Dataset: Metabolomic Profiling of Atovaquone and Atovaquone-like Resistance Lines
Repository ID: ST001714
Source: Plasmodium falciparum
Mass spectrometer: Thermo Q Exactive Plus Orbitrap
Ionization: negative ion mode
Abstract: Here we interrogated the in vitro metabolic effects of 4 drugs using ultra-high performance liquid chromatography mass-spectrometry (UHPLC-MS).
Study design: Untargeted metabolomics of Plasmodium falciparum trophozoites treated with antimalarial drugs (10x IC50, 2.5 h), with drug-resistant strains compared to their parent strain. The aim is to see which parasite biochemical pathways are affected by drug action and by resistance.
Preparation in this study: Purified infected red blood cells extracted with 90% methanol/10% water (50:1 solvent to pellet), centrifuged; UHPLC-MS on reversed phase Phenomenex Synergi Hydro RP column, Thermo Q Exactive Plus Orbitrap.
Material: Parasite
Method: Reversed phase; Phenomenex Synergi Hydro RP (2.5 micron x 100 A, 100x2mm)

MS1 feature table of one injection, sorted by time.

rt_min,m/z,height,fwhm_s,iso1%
18.37,526.386,1.7e5,13,27
18.37,296.151,1.2e5,8,-
18.37,335.211,1.1e5,13,-
18.37,404.227,8.9e4,8,-
18.37,282.244,8.8e4,7,-
18.37,380.206,8.6e4,8,-
18.37,347.234,8.0e4,8,-
18.37,484.339,7.7e4,7,-
18.37,544.433,5.3e4,5,-
18.37,477.295,4.9e4,7,-
18.37,534.307,4.9e4,6,-
18.37,543.413,4.8e4,5,-
18.37,307.166,4.8e4,10,-
18.37,596.428,4.7e4,18,-
18.38,298.275,2.8e5,6,20
18.38,349.196,2.6e5,6,-
18.38,325.175,2.6e5,5,15
18.38,279.148,2.1e5,6,11
18.38,270.207,1.8e5,10,18
18.38,256.192,1.5e5,9,-
18.38,352.213,1.5e5,9,19
18.38,348.200,1.5e5,7,-
18.38,472.339,1.5e5,7,31
18.38,540.365,1.4e5,10,28
18.38,403.281,9.6e4,6,-
18.38,512.370,8.6e4,6,-
18.38,457.401,8.6e4,11,33
18.38,373.235,8.4e4,8,-
18.38,492.306,7.7e4,5,-
18.38,486.355,7.4e4,7,-
18.38,305.189,6.1e4,5,-
18.38,514.386,5.7e4,5,-
18.38,285.255,5.0e4,55,-
18.38,402.298,4.9e4,8,-
18.38,287.150,4.9e4,15,-
18.38,315.193,4.5e4,13,-
18.38,541.397,4.5e4,5,-
18.40,294.244,1.4e5,7,22
18.40,285.182,9.3e4,8,-
18.41,319.216,1.1e5,9,-
18.41,471.380,9.4e4,10,30
18.41,510.391,9.2e4,16,28
18.42,495.308,5.5e4,13,-
18.42,295.239,4.5e4,13,-
18.44,350.159,4.6e4,5,-
18.45,386.328,2.0e5,7,25
18.45,344.208,1.4e5,14,-
18.45,334.185,8.1e4,12,-
18.45,316.177,6.7e4,11,-
18.45,373.307,5.9e4,14,-
18.45,349.190,5.4e4,12,-
18.45,321.182,5.4e4,8,-
18.45,320.163,5.4e4,10,-
18.45,305.023,5.2e4,20,-
18.45,569.454,4.6e4,20,-
18.46,354.192,1.7e5,7,20
18.46,255.160,1.1e5,7,-
18.46,413.339,9.1e4,11,-
18.46,343.297,5.7e4,11,-
18.47,353.317,1.6e5,10,21
18.47,304.213,4.6e4,23,-
18.48,313.221,1.3e5,16,-
18.48,538.386,1.1e5,10,47
18.48,479.349,8.7e4,8,-
18.48,268.228,7.0e4,7,-
18.48,483.308,6.2e4,9,-
18.49,252.197,2.1e5,7,19
18.50,347.211,1.6e5,7,17
18.50,332.164,1.0e5,28,-
18.50,288.174,6.2e4,6,-
18.50,370.296,5.9e4,8,-
18.50,303.185,5.7e4,6,-
18.51,277.145,7.2e4,6,-
18.52,352.286,1.4e5,6,20
18.52,299.198,1.0e5,14,-
18.52,368.154,6.3e4,12,-
18.52,327.265,4.9e4,5,-
18.52,494.360,4.6e4,7,-
18.53,284.150,3.0e5,5,15
18.53,339.145,1.4e5,5,-
18.53,523.339,1.3e5,30,-
18.53,495.344,1.3e5,19,27
18.53,304.169,8.5e4,11,-
18.53,382.296,6.4e4,19,-
18.53,310.239,5.2e4,9,-
18.53,501.355,5.1e4,8,-
18.53,281.176,4.6e4,8,-
18.54,255.171,1.8e5,7,-
18.54,568.470,6.2e4,8,-
18.54,552.365,4.8e4,12,-
18.55,264.161,1.3e5,9,-
18.55,331.180,1.2e5,11,-
18.55,499.412,1.1e5,8,28
18.55,269.139,1.1e5,7,-
18.55,596.464,6.7e4,12,-
18.56,393.349,3.0e5,7,25
18.56,429.325,1.3e5,7,26
18.56,551.443,9.5e4,6,-
18.56,343.224,7.7e4,49,-
18.56,620.501,5.8e4,7,-
18.56,346.260,5.1e4,11,-
18.56,624.569,5.1e4,7,-
18.56,354.302,4.9e4,10,-
18.56,381.312,4.6e4,7,-
18.57,332.200,1.4e5,8,24
18.57,479.313,7.9e4,6,-
18.57,638.512,6.9e4,7,41
18.57,335.198,4.4e4,17,-
18.58,427.354,1.7e5,9,28
18.58,329.281,1.1e5,7,-
18.58,448.326,5.1e4,5,-
18.58,550.459,4.4e4,5,-
18.60,636.496,7.7e4,9,-
18.60,291.172,7.2e4,7,-
18.60,355.297,6.9e4,21,-
18.60,594.412,5.1e4,27,-
18.61,399.287,2.1e5,23,26
18.61,378.190,1.5e5,13,19
18.61,340.177,6.5e4,8,-
18.61,316.249,4.9e4,6,-
18.62,325.213,2.7e5,20,20
18.62,358.204,9.8e4,12,-
18.62,370.243,7.3e4,9,-
18.62,254.213,4.6e4,5,-
18.63,346.224,1.1e5,20,-
18.63,289.166,7.1e4,19,-
18.64,580.470,2.8e5,5,39
18.64,536.370,2.3e5,5,28
18.64,484.339,1.9e5,6,28
18.64,539.370,1.7e5,11,29
18.64,521.360,1.3e5,6,-
18.64,250.145,1.1e5,19,-
18.64,272.150,1.0e5,8,-
18.64,537.391,9.8e4,5,-
18.64,277.192,8.6e4,13,-
18.64,580.396,8.1e4,6,51
18.64,550.386,6.8e4,6,-
18.64,253.164,5.7e4,29,-
18.64,566.380,5.7e4,13,-
18.64,568.396,5.6e4,8,-
18.64,330.980,5.0e4,4,-
18.64,575.418,4.6e4,5,-
18.64,404.167,4.4e4,3,-
18.65,481.329,2.5e5,5,31
18.65,341.208,2.4e5,8,16
18.65,537.355,2.3e5,7,31
18.65,301.213,2.1e5,12,-
18.65,345.189,2.0e5,6,-
18.65,790.166,1.9e5,5,-
18.65,467.313,1.8e5,8,32
18.65,588.956,1.4e5,6,-
18.65,553.386,1.3e5,6,-
18.65,266.212,1.3e5,11,-
18.65,498.355,9.5e4,6,-
18.65,503.311,7.3e4,5,-
18.65,489.295,7.3e4,6,-
18.65,582.376,5.8e4,5,-
18.65,520.376,5.8e4,5,-
18.65,400.270,5.3e4,15,-
18.65,277.169,5.3e4,6,-
18.65,276.137,5.2e4,6,-
18.65,451.354,4.9e4,8,-
18.66,482.360,5.7e4,5,-
18.68,481.401,3.0e5,11,25
18.68,341.985,1.5e5,5,-
18.68,451.318,1.4e5,8,-
18.68,366.192,1.3e5,10,-
18.68,592.397,6.2e4,11,-
18.69,540.402,2.2e5,7,35
18.69,279.208,2.1e5,15,20
18.69,384.312,1.4e5,11,24
18.69,404.242,1.4e5,6,-
18.69,383.292,1.2e5,8,-
18.69,262.181,1.1e5,15,-
18.69,593.381,8.9e4,7,-
18.69,551.370,8.2e4,10,-
18.69,384.276,7.5e4,10,-
18.69,438.323,6.1e4,8,-
18.69,477.370,5.8e4,6,-
18.69,362.198,5.5e4,60,-
18.69,577.386,4.8e4,11,-
18.69,336.214,4.6e4,4,-
18.69,607.397,4.4e4,4,-
18.70,402.211,2.7e5,7,17
18.70,342.265,1.6e5,7,-
18.70,401.215,1.5e5,6,-
18.70,596.428,1.0e5,9,-
18.70,387.177,8.7e4,5,-
18.70,460.268,5.9e4,5,-
18.70,357.265,5.1e4,5,-
18.71,395.292,2.3e5,14,25
18.71,354.265,1.0e5,11,-
18.71,524.379,8.1e4,11,-
18.71,554.381,7.7e4,15,-
18.71,452.302,6.4e4,6,-
18.71,365.354,6.1e4,5,-
18.71,434.310,5.3e4,12,-
18.72,303.192,2.7e5,12,-
18.72,424.355,1.2e5,11,-
18.72,342.192,9.9e4,37,-
18.72,398.255,8.3e4,12,-
18.72,346.179,5.7e4,7,-
18.72,282.244,5.6e4,7,-
18.73,441.333,2.6e5,9,28
18.73,579.402,2.2e5,8,29
18.73,370.223,1.8e5,11,21
18.73,310.166,1.4e5,23,-
18.73,305.098,1.2e5,8,-
18.73,322.899,9.2e4,5,-
18.73,352.250,7.6e4,9,-
18.73,251.126,6.4e4,7,-
18.73,414.370,6.3e4,6,-
18.73,411.323,5.3e4,20,-
18.74,410.291,1.5e5,8,23
18.74,386.255,1.3e5,11,-
18.74,356.281,1.2e5,14,-
18.74,390.226,9.7e4,8,-
18.74,412.307,9.0e4,11,-
18.74,565.386,8.2e4,14,-
18.74,387.250,6.9e4,20,-
18.74,261.171,6.8e4,13,-
18.74,382.260,6.3e4,11,-
18.74,598.444,5.7e4,5,-
18.74,398.291,4.7e4,8,-
18.74,292.203,4.5e4,4,-
18.75,442.317,2.4e5,7,24
18.75,255.171,1.6e5,8,-
18.75,415.354,9.6e4,11,-
18.75,440.302,9.4e4,11,-
18.75,422.291,8.7e4,10,-
18.75,597.412,8.4e4,9,-
18.75,388.271,8.2e4,14,-
18.75,595.397,7.8e4,11,-
18.75,457.365,6.9e4,9,-
18.75,567.402,6.4e4,11,-
18.75,292.156,5.3e4,43,-
18.75,426.286,5.2e4,9,-
18.75,583.469,5.2e4,7,-
18.75,281.176,4.5e4,21,-
18.76,283.239,2.7e5,6,15
18.76,581.417,2.1e5,6,30
18.76,379.224,1.6e5,7,-
18.76,441.370,1.5e5,6,29
18.76,371.291,1.2e5,11,-
18.76,428.302,8.4e4,11,-
18.76,408.276,8.0e4,5,-
18.76,322.239,6.8e4,8,-
18.76,567.474,5.8e4,8,-
18.76,258.190,4.6e4,12,-
18.76,458.312,4.5e4,7,-
18.77,510.391,1.7e5,6,29
18.77,527.370,1.4e5,15,-
18.77,493.365,9.3e4,9,-
18.77,438.286,6.1e4,9,-
18.77,542.417,5.0e4,3,-
18.77,269.187,4.6e4,40,-
18.77,599.428,4.5e4,5,-
18.78,352.286,1.3e5,6,-
18.78,404.227,8.9e4,6,-
18.78,526.422,6.3e4,13,-
18.78,385.235,4.9e4,56,-
18.78,556.396,4.8e4,18,-
18.78,409.307,4.4e4,5,-
18.79,257.187,2.9e5,15,-
18.79,250.181,2.8e5,13,-
18.79,511.375,2.4e5,13,28
18.79,358.224,2.1e5,72,20
18.79,280.156,1.9e5,15,-
18.79,347.211,1.9e5,6,-
18.79,336.195,1.7e5,8,-
18.79,377.275,1.6e5,8,-
18.79,317.208,1.5e5,6,-
18.79,372.275,1.5e5,8,-
18.79,299.270,1.5e5,8,-
18.79,565.422,1.4e5,5,-
18.79,338.197,1.4e5,26,-
18.79,293.187,1.3e5,10,-
18.79,281.187,1.3e5,14,-
18.79,340.286,1.3e5,7,-
18.79,293.164,1.3e5,8,-
18.79,381.240,1.3e5,37,-
18.79,393.240,1.2e5,9,-
18.79,363.229,1.2e5,12,-
18.79,387.323,1.1e5,7,-
18.79,322.202,1.1e5,16,-
18.79,309.171,1.1e5,8,-
18.79,497.396,1.0e5,12,-
18.79,582.449,1.0e5,11,-
18.79,444.333,9.5e4,10,-
18.79,443.349,9.3e4,10,-
18.79,406.279,9.2e4,32,-
18.79,335.247,9.0e4,6,-
18.79,351.242,8.4e4,5,-
18.79,388.245,8.4e4,9,-
18.79,306.184,7.3e4,11,-
18.79,583.433,7.2e4,8,-
18.79,352.177,7.2e4,6,-
18.79,349.190,7.1e4,7,-
18.79,443.385,7.0e4,7,-
18.79,348.195,6.9e4,16,-
18.79,368.208,6.6e4,44,-
18.79,386.291,6.5e4,11,-
18.79,338.192,6.4e4,6,-
18.79,513.391,6.3e4,27,-
18.79,302.153,6.2e4,3,-
18.79,482.360,5.9e4,10,-
18.79,470.396,5.8e4,17,-
18.79,390.284,5.8e4,28,-
18.79,361.243,5.7e4,12,-
18.79,375.206,5.6e4,15,-
18.79,416.321,5.5e4,9,-
18.79,567.457,5.5e4,5,-
18.79,329.209,5.3e4,35,-
18.79,337.213,5.3e4,48,-
18.79,500.371,5.2e4,8,-
18.79,363.206,4.9e4,15,-
18.79,322.179,4.8e4,17,-
18.79,472.326,4.6e4,4,-
18.79,638.512,4.5e4,3,-
18.79,374.218,4.4e4,42,-
18.80,311.234,2.4e5,10,18
18.80,255.208,1.7e5,13,-
18.80,291.185,1.4e5,8,-
18.80,348.218,1.3e5,16,-
18.80,428.338,1.1e5,5,-
18.80,351.229,9.8e4,10,-
18.80,499.412,9.8e4,7,-
18.80,271.203,8.9e4,19,-
18.80,567.438,8.1e4,6,-
18.80,483.417,8.0e4,6,-
18.80,305.023,7.2e4,10,-
18.80,387.236,7.1e4,6,-
18.80,288.174,7.0e4,5,-
18.80,429.333,5.8e4,22,-
18.80,445.380,4.8e4,4,-
18.80,473.396,4.8e4,10,-
18.80,551.406,4.7e4,14,-
18.80,251.051,4.5e4,7,-
18.80,528.374,4.5e4,12,-
18.80,622.517,5.2e4,5,-
18.81,251.213,1.5e5,6,-
18.81,382.224,7.4e4,58,-
18.81,382.308,6.5e4,6,-
18.82,298.166,1.7e5,12,-
18.82,388.232,1.5e5,6,-
18.82,269.140,1.3e5,6,-
18.82,369.980,1.0e5,5,-
18.82,262.145,9.4e4,8,-
18.82,427.985,9.1e4,5,-
18.82,457.328,8.9e4,44,-
18.82,483.380,7.7e4,12,-
18.82,266.153,7.4e4,9,-
18.82,374.255,5.5e4,38,-
18.82,320.187,5.1e4,31,-
18.82,349.286,5.0e4,4,-
18.82,251.185,4.7e4,12,-
18.83,345.239,1.3e5,15,-
18.83,308.260,1.0e5,6,-
18.83,309.182,6.7e4,12,-
18.83,369.312,5.8e4,22,-
18.84,337.208,1.4e5,6,-
18.84,370.307,4.8e4,6,-
18.85,455.386,7.6e4,66,-
18.86,445.187,1.2e5,6,-
18.86,459.344,6.1e4,16,-
18.86,297.147,4.8e4,4,-
18.87,350.197,2.3e5,8,21
18.87,508.375,1.7e5,7,36
18.87,564.438,8.5e4,7,-
18.87,381.312,7.6e4,14,-
18.87,582.485,7.3e4,6,-
18.87,336.214,7.0e4,7,-
18.87,561.402,6.2e4,6,-
18.87,335.234,5.8e4,24,-
18.87,344.219,4.9e4,5,-
18.87,522.391,4.6e4,6,-
18.88,368.317,2.9e5,7,22
18.88,252.197,2.5e5,11,15
18.88,524.407,2.5e5,5,32
18.88,485.360,2.0e5,5,29
18.88,318.192,1.7e5,8,-
18.88,527.406,1.1e5,6,33
18.88,577.433,1.1e5,4,-
18.88,380.207,9.4e4,15,-
18.88,278.153,9.3e4,8,-
18.88,542.417,8.9e4,5,-
18.88,501.355,8.3e4,5,-
18.88,483.344,8.1e4,26,-
18.88,371.328,7.9e4,8,-
18.88,370.227,6.5e4,4,-
18.88,294.148,6.5e4,6,-
18.88,485.323,5.9e4,7,-
18.88,473.360,5.4e4,5,-
18.88,389.244,5.4e4,8,-
18.88,595.433,5.2e4,15,-
18.88,768.105,5.2e4,5,-
18.88,402.286,4.8e4,6,-
18.88,499.375,4.8e4,11,-
18.88,529.386,4.7e4,16,-
18.89,348.201,2.5e5,8,-
